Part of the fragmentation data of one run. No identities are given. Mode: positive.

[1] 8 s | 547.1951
338.1085 21 | 337.1046 100 | 233.0779 15

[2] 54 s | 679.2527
367.1446 4 | 366.1393 27 | 365.1368 100 | 338.1087 9 | 337.1045 51

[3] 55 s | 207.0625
188.0712 18 | 170.0601 15 | 159.0934 13 | 147.0626 11 | 146.0605 100 | 144.0801 38 | 143.0725 45 | 142.0668 21
132.0820 28 | 130.0660 24 | 119.0675 10 | 118.0656 92 | 115.0551 17 | 105.0348 13

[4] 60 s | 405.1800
359.1794 4 | 341.1677 5 | 263.0805 38 | 246.0735 11 | 245.0694 78 | 243.0894 5 | 236.0896 4 | 235.0857 38
227.0582 11 | 218.0810 7 | 217.0749 100 | 200.0688 4 | 199.0646 32 | 181.0508 12

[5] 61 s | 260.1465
235.0845 10 | 217.0752 52 | 215.0240 6 | 199.0638 26 | 180.0909 74 | 173.0482 8 | 171.0860 100 | 162.0826 15
151.0685 11 | 144.0633 20 | 143.1072 10 | 127.0515 22 | 125.0965 19 | 118.0462 19

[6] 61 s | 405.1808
264.0847 6 | 263.0807 36 | 246.0758 9 | 245.0700 67 | 243.0876 4 | 235.0860 41 | 227.0599 8 | 218.0784 8
217.0751 100 | 199.0654 33 | 188.0727 3 | 181.0542 12 | 155.0704 7 | 143.1093 4

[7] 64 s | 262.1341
262.1339 93 | 217.0772 65 | 215.0212 15 | 199.0649 30 | 180.0919 41 | 171.0866 100 | 163.0298 13 | 162.0845 12
155.0342 14 | 143.1055 19 | 125.0958 23 | 121.0672 13 | 118.0480 36 | 105.0352 18

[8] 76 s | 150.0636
106.0382 9 | 105.0360 100 | 96.0519 2 | 95.0500 34 | 77.0399 20

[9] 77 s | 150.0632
106.0432 4 | 105.0349 100 | 96.0552 2 | 95.0497 31 | 77.0400 21

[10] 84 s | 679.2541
367.1366 3 | 366.1397 28 | 365.1370 100 | 338.1087 8 | 337.1064 54

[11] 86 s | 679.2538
367.1426 2 | 366.1392 20 | 365.1372 100 | 338.1094 9 | 337.1056 51

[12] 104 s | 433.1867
235.0891 3 | 234.0807 15 | 233.0792 100 | 225.1094 4 | 224.0977 4 | 223.0946 17 | 215.0249 2 | 181.0511 2
149.0588 4 | 139.0394 2 | 105.0361 6

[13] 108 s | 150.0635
150.0643 4 | 106.0381 9 | 105.0350 100 | 96.0492 2 | 95.0495 31 | 77.0401 16

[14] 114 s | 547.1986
339.1127 2 | 338.1093 19 | 337.1058 100 | 233.0792 15

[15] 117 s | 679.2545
367.1458 3 | 366.1415 24 | 365.1371 100 | 338.1089 15 | 337.1057 51

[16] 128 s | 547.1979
339.1146 2 | 338.1097 22 | 337.1060 100 | 303.0849 2 | 233.0795 13

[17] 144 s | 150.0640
150.0633 2 | 106.0418 7 | 105.0358 100 | 105.0052 3 | 95.0499 40 | 77.0400 20

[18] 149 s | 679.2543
367.1427 4 | 366.1408 22 | 365.1383 100 | 338.1095 10 | 337.1063 47

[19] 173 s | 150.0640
106.0392 8 | 105.0354 100 | 95.0499 31 | 78.0382 3 | 77.0398 16

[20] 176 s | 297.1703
297.1688 100 | 295.1516 7 | 281.1804 5 | 279.1658 14 | 261.1603 14 | 233.1644 6 | 215.0225 12 | 197.0132 7
181.0479 8 | 149.0987 8 | 149.0626 6 | 105.0706 5 | 105.0350 8 | 95.0512 5

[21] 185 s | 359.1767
235.0869 100 | 233.0726 19 | 218.0783 6 | 217.0760 76 | 215.0618 14 | 199.0650 20 | 189.0916 7 | 181.0552 6
164.0818 13 | 163.0755 63 | 161.0622 7 | 151.0767 11 | 137.0612 13 | 105.0346 49

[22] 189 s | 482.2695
482.2692 100 | 281.1360 31 | 265.1065 26 | 249.1113 13 | 233.0783 13 | 219.1024 20 | 207.1026 71 | 206.0905 16
205.0860 100 | 190.0635 18 | 187.0774 21 | 175.0746 23 | 159.0817 12 | 151.0404 53

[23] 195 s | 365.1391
365.1407 49 | 363.1836 6 | 349.1591 8 | 347.1480 7 | 258.0869 5 | 247.0832 6 | 215.0252 6 | 211.0708 5
197.0129 5 | 168.0719 10 | 167.0714 100 | 147.1192 6 | 123.0452 5 | 120.0822 11

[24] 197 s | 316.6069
249.1129 5 | 187.0766 2 | 181.0512 7 | 177.0565 2 | 167.0714 3 | 159.0818 3 | 151.0396 4 | 150.0642 13
149.0607 100 | 128.9875 3 | 110.9769 2 | 106.0360 3 | 105.0341 38 | 98.9765 3

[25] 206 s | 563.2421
563.2414 6 | 337.1096 6 | 321.1116 4 | 320.1115 15 | 319.1089 100 | 305.1355 6 | 302.1013 5 | 301.0982 33
285.1343 5 | 267.1584 7 | 263.0813 26 | 247.0959 13 | 245.0713 13 | 227.0607 4

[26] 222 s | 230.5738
216.0272 4 | 215.0245 61 | 198.0173 4 | 197.0141 40 | 181.0404 2 | 179.0029 22 | 163.0290 4 | 160.9922 9
150.0638 8 | 149.0611 53 | 106.0386 10 | 105.0349 100 | 95.0506 12 | 77.0404 5

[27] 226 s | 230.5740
216.0273 3 | 215.0211 29 | 199.0652 3 | 197.0140 14 | 180.0107 3 | 179.0047 5 | 150.0632 6 | 149.0611 60
106.0358 8 | 105.0345 100 | 95.0496 14

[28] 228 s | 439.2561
437.2538 91 | 436.2455 10 | 301.0974 14 | 233.0798 100 | 231.1013 15 | 181.0514 19 | 151.0378 7 | 149.0594 7
147.0794 9 | 133.0873 20 | 121.0634 8 | 105.0346 7 | 102.0675 7 | 89.0612 16

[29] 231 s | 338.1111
338.1096 82 | 336.2303 31 | 336.1885 100 | 335.1886 39 | 285.0672 29 | 221.0809 88 | 215.0230 67 | 197.0100 28
161.0957 34 | 153.0936 31 | 137.0580 38 | 125.0613 28 | 95.0502 28 | 93.0730 31

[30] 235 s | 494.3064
491.2483 14 | 476.1773 20 | 475.1744 100 | 457.1632 17 | 299.1377 25 | 242.1387 12 | 241.1348 51 | 227.1237 11
177.1125 15 | 133.0886 59 | 124.0825 14 | 89.0610 50 | 80.0555 12 | 73.0307 11

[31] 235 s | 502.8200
501.2636 8 | 314.1288 8 | 293.1395 13 | 285.0749 9 | 233.0773 10 | 181.0505 11 | 177.1142 27 | 166.0915 10
155.1031 15 | 144.0772 10 | 133.0876 100 | 131.0718 11 | 102.0688 10 | 89.0616 56

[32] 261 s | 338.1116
338.1096 21 | 336.1893 100 | 335.1872 43 | 197.0147 8 | 167.0727 8 | 153.0983 5 | 149.0967 7 | 145.1024 5
143.0878 5 | 135.0816 5 | 133.1023 8 | 125.0969 6 | 109.1020 8 | 105.0713 7

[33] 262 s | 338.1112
338.1115 40 | 336.1896 82 | 335.1860 38 | 168.0775 13 | 167.0723 100 | 153.0916 9 | 151.0763 13 | 137.0600 10
135.0820 14 | 123.0816 10 | 119.0854 9 | 111.0794 9 | 105.0363 11 | 93.0737 10

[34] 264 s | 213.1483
150.0663 8 | 149.0612 47 | 137.0972 3 | 135.1186 4 | 133.1020 3 | 121.0665 4 | 119.0867 3 | 107.0856 3
106.0392 11 | 105.0705 3 | 105.0346 100 | 95.0499 15 | 91.0551 4 | 77.0406 6

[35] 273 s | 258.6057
216.0287 3 | 215.0249 37 | 211.0306 3 | 197.0143 23 | 179.0032 12 | 164.0798 6 | 163.0773 38 | 160.9928 7
133.0186 2 | 106.0382 9 | 105.0349 100 | 95.0508 5 | 77.0413 4

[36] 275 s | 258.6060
233.0355 3 | 216.0310 5 | 215.0255 37 | 211.0315 4 | 197.0145 22 | 179.0031 13 | 164.0807 5 | 163.0770 49
160.9936 7 | 123.0819 7 | 106.0382 10 | 105.0347 100 | 95.0498 3 | 77.0411 3

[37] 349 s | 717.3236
715.4208 3 | 432.1934 4 | 431.1871 16 | 301.1498 2 | 300.1468 18 | 299.1434 100 | 253.1380 3 | 227.1306 3
178.0596 4 | 177.1123 2 | 177.0572 40 | 145.0303 6 | 137.0613 4 | 133.0862 3

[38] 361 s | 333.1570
215.0254 8 | 197.0148 5 | 179.0040 3 | 150.0654 12 | 149.0617 100 | 106.0390 3 | 105.0352 34

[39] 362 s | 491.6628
476.1165 8 | 475.1134 29 | 389.0959 10 | 371.0853 13 | 345.0689 4 | 335.1035 13 | 334.1013 100 | 285.0687 10
267.0576 6 | 215.0255 11 | 197.0151 7 | 150.0652 7 | 149.0616 65 | 105.0352 42

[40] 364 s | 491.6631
476.1172 8 | 475.1140 28 | 389.0959 10 | 371.0853 12 | 335.1030 12 | 334.1013 100 | 285.0679 10 | 267.0579 6
215.0253 11 | 197.0145 7 | 179.0037 4 | 150.0650 7 | 149.0617 63 | 105.0351 42

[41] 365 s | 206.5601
197.0129 43 | 179.0036 20 | 160.9931 10 | 150.9872 10 | 150.1275 5 | 106.0380 7 | 105.0356 100 | 95.0507 23
77.0389 20

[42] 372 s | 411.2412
411.2431 100 | 409.2597 6 | 373.2370 9 | 337.2134 6 | 215.0285 6 | 133.0669 6 | 93.0716 14

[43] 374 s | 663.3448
663.3456 100 | 661.3984 5 | 476.2401 5 | 475.2379 15 | 437.2207 6 | 373.2296 5 | 371.2194 5 | 337.2402 5
337.1102 40 | 299.2617 6 | 281.2513 11 | 249.1135 11 | 227.1311 4 | 189.1163 5

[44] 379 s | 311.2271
294.2193 11 | 293.2148 51 | 193.1436 5 | 192.1361 4 | 164.1131 4 | 149.0615 100 | 121.1037 5 | 109.1028 4
107.0906 4 | 105.0346 36 | 97.1040 5 | 95.0882 3 | 83.0864 4 | 81.0721 3

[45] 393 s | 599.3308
597.3748 4 | 597.3287 8 | 407.0585 5 | 365.1409 8 | 340.2941 23 | 339.2941 100 | 337.1115 4 | 283.1573 4
265.2574 4 | 261.0424 5 | 227.1299 5 | 155.0100 13 | 125.0988 5 | 98.9854 5

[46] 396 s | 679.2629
366.1452 14 | 365.1417 61 | 339.1160 2 | 338.1126 20 | 337.1100 100

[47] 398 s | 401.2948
401.2924 100 | 399.3176 16 | 399.2788 6 | 398.3352 7 | 215.0236 12 | 197.0115 8 | 163.0775 12 | 149.0632 5
105.0357 22 | 85.0302 14

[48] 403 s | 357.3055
357.3034 6 | 355.2859 12 | 355.2513 5 | 247.2453 6 | 164.0793 5 | 163.0782 100 | 149.1335 4 | 135.1166 5
121.1060 4 | 105.0361 92 | 81.0734 5

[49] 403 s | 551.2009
548.3785 5 | 333.1002 2 | 193.0877 7 | 163.0763 4 | 150.0660 10 | 149.0621 100 | 105.0348 14

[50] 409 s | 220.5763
219.0232 5 | 216.0333 5 | 215.0265 98 | 197.0154 52 | 180.0088 5 | 179.0037 33 | 168.9963 8 | 166.0194 5
163.0765 6 | 160.9923 8 | 150.9866 10 | 105.0356 100 | 95.0526 25 | 77.0415 8

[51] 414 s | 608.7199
606.4360 39 | 605.4341 75 | 495.2663 32 | 451.2372 52 | 407.2087 46 | 291.2360 28 | 247.2076 54 | 188.1062 22
177.1159 58 | 166.0929 40 | 144.0795 41 | 133.0877 100 | 121.0664 45 | 89.0614 69

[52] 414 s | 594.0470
495.2625 35 | 451.2383 49 | 407.2125 45 | 291.2368 40 | 247.2094 48 | 221.1402 20 | 177.1158 72 | 166.0921 33
147.0822 20 | 144.0788 50 | 133.0878 100 | 124.0827 20 | 121.0658 38 | 89.0615 65

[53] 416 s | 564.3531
562.5019 21 | 562.4102 30 | 561.4943 56 | 561.4047 100 | 451.2371 31 | 407.2086 15 | 291.2340 14 | 247.2090 27
177.1152 35 | 166.0933 16 | 144.0790 18 | 133.0881 51 | 121.0672 27 | 89.0612 33

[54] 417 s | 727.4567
727.4514 100 | 725.4482 3 | 724.9487 4 | 724.4439 5 | 451.2383 3 | 407.2110 3 | 291.2377 5 | 247.2102 7
177.1149 5 | 166.0936 3 | 165.0937 2 | 144.0797 4 | 133.0887 11 | 89.0620 5

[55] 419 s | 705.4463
705.4431 100 | 703.4438 3 | 702.9388 5 | 702.4337 6 | 451.2405 3 | 407.2130 3 | 365.1452 5 | 291.2404 5
247.2121 6 | 177.1164 5 | 144.0796 3 | 133.0898 10 | 121.0675 3 | 89.0627 5

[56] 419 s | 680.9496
451.2431 10 | 407.2152 10 | 366.1501 21 | 365.1451 100 | 337.1137 56 | 291.2393 19 | 247.2117 28 | 177.1164 21
166.0953 9 | 165.0948 12 | 144.0805 13 | 133.0893 45 | 121.0680 12 | 89.0627 25

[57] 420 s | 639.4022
639.3998 100 | 637.3907 4 | 636.8918 7 | 636.3915 9 | 451.2424 4 | 407.2137 3 | 291.2372 4 | 247.2116 7
177.1168 4 | 166.0947 3 | 144.0802 3 | 133.0892 10 | 121.0677 3 | 89.0627 5

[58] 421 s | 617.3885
617.3870 100 | 615.3787 4 | 614.8791 7 | 614.3790 11 | 558.0291 3 | 540.0187 5 | 451.2401 3 | 407.2165 3
291.2390 3 | 247.2129 5 | 177.1173 4 | 133.0894 7 | 121.0676 3 | 89.0621 5

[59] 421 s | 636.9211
633.4352 24 | 451.2394 18 | 407.2138 18 | 338.1169 38 | 337.1131 100 | 291.2402 37 | 247.2113 58 | 177.1169 50
166.0955 22 | 165.0940 25 | 144.0807 36 | 133.0896 88 | 121.0669 30 | 89.0622 53

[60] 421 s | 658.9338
451.2410 21 | 407.2146 23 | 365.1442 97 | 291.2395 36 | 247.2114 66 | 188.1084 26 | 177.1167 45 | 166.0954 25
165.0944 19 | 149.0996 16 | 144.0803 37 | 133.0894 100 | 121.0672 40 | 89.0620 67

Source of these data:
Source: Homo sapiens
Acquired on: maXis
Preparation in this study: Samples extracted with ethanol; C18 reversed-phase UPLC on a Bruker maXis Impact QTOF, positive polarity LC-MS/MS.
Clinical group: healthy late preterm infant
Method: C18 RP-UPLC maXis Impact positive mode
Material: feces
Keywords: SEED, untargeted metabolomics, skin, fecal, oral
